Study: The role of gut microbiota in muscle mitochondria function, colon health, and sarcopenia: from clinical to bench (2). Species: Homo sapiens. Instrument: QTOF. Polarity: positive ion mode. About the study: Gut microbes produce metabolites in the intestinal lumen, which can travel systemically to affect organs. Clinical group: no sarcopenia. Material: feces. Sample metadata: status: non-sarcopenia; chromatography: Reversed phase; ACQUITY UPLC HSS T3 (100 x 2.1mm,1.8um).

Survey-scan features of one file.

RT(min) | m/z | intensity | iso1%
4.91 | 367.209 | 1.2e3 | -
4.91 | 199.133 | 4.5e2 | -
4.91 | 299.146 | 4.3e2 | -
4.91 | 381.188 | 2.8e2 | -
4.93 | 209.105 | 1.2e3 | -
4.93 | 301.155 | 1.0e3 | -
4.93 | 373.173 | 3.6e2 | -
4.94 | 240.123 | 3.8e2 | -
4.94 | 403.162 | 3.7e2 | -
4.94 | 607.310 | 2.7e2 | -
4.95 | 277.047 | 8.6e2 | -
4.96 | 253.179 | 3.2e2 | -
4.97 | 351.191 | 9.1e2 | -
4.97 | 81.033 | 3.4e2 | -
4.98 | 99.980 | 3.8e2 | -
4.98 | 334.237 | 4.4e2 | -
5.00 | 225.148 | 6.3e2 | -
5.00 | 337.162 | 3.6e2 | -
5.01 | 95.049 | 3.5e2 | -
5.02 | 261.100 | 2.7e2 | -
5.03 | 113.060 | 5.5e2 | -
5.03 | 94.041 | 3.6e2 | -
5.03 | 293.136 | 1.1e3 | -
5.03 | 155.070 | 3.4e2 | -
5.04 | 396.271 | 9.0e2 | -
5.04 | 375.107 | 3.9e2 | -
5.04 | 269.174 | 2.9e2 | -
5.05 | 127.075 | 3.6e2 | -
5.06 | 302.233 | 8.3e2 | -
5.06 | 297.168 | 6.4e2 | -
5.06 | 99.044 | 3.9e2 | -
5.06 | 426.177 | 3.0e2 | -
5.07 | 309.206 | 8.8e2 | -
5.07 | 257.175 | 3.3e2 | -
5.08 | 285.076 | 9.5e2 | -
5.08 | 265.141 | 5.3e2 | -
5.08 | 307.189 | 5.3e2 | -
5.08 | 251.125 | 3.5e2 | -
5.08 | 283.190 | 3.1e2 | -
5.08 | 333.180 | 5.0e2 | -
5.09 | 325.199 | 5.7e2 | -
5.09 | 339.176 | 2.6e2 | -
5.10 | 341.174 | 6.9e2 | -
5.10 | 235.131 | 6.1e2 | -
5.10 | 309.167 | 2.8e2 | -
5.11 | 399.177 | 4.1e2 | -
5.11 | 342.227 | 4.0e2 | -
5.13 | 313.157 | 3.4e2 | -
5.13 | 107.967 | 3.0e2 | -
5.13 | 85.065 | 3.2e2 | -
5.14 | 98.070 | 1.0e3 | -
5.14 | 635.165 | 5.9e2 | -
5.14 | 146.071 | 4.4e2 | -
5.15 | 431.131 | 1.1e3 | -
5.15 | 349.176 | 7.7e2 | -
5.15 | 345.051 | 5.9e2 | -
5.15 | 99.980 | 3.6e2 | -
5.16 | 114.065 | 8.4e2 | -
5.16 | 259.097 | 5.1e2 | -
5.17 | 351.178 | 1.0e3 | -
5.17 | 413.286 | 6.0e2 | -
5.17 | 221.115 | 3.8e2 | -
5.18 | 233.154 | 8.8e2 | -
5.18 | 327.216 | 3.2e2 | -
5.19 | 417.274 | 4.2e2 | -
5.19 | 345.096 | 2.9e2 | -
5.20 | 221.154 | 3.0e2 | -
5.21 | 333.181 | 6.9e2 | -
5.21 | 262.982 | 4.6e2 | -
5.21 | 127.075 | 4.0e2 | -
5.21 | 311.221 | 3.1e2 | -
5.22 | 109.101 | 3.3e2 | -
5.23 | 309.168 | 3.0e2 | -
5.23 | 211.170 | 5.5e2 | -
5.23 | 81.033 | 3.0e2 | -
5.24 | 383.203 | 6.5e2 | -
5.25 | 360.238 | 5.6e2 | -
5.25 | 378.248 | 3.9e2 | -
5.26 | 351.178 | 3.8e2 | -
5.26 | 357.093 | 3.6e2 | -
5.26 | 409.255 | 3.0e2 | -
5.27 | 317.102 | 5.3e2 | -
5.27 | 321.167 | 4.0e2 | -
5.28 | 251.163 | 6.5e2 | -
5.28 | 329.102 | 5.6e2 | -
5.28 | 487.207 | 5.1e2 | -
5.28 | 187.065 | 3.7e2 | -
5.28 | 181.123 | 3.5e2 | -
5.28 | 200.165 | 7.5e2 | -
5.28 | 267.158 | 5.3e2 | -
5.28 | 95.086 | 5.1e2 | -
5.28 | 79.055 | 2.8e2 | -
5.29 | 155.070 | 3.0e2 | -
5.33 | 317.247 | 4.8e2 | -
5.33 | 99.044 | 3.4e2 | -
5.33 | 207.159 | 2.7e2 | -
5.34 | 347.183 | 4.1e2 | -
5.34 | 293.210 | 3.1e2 | -
5.34 | 81.033 | 3.1e2 | -
5.34 | 85.065 | 3.1e2 | -
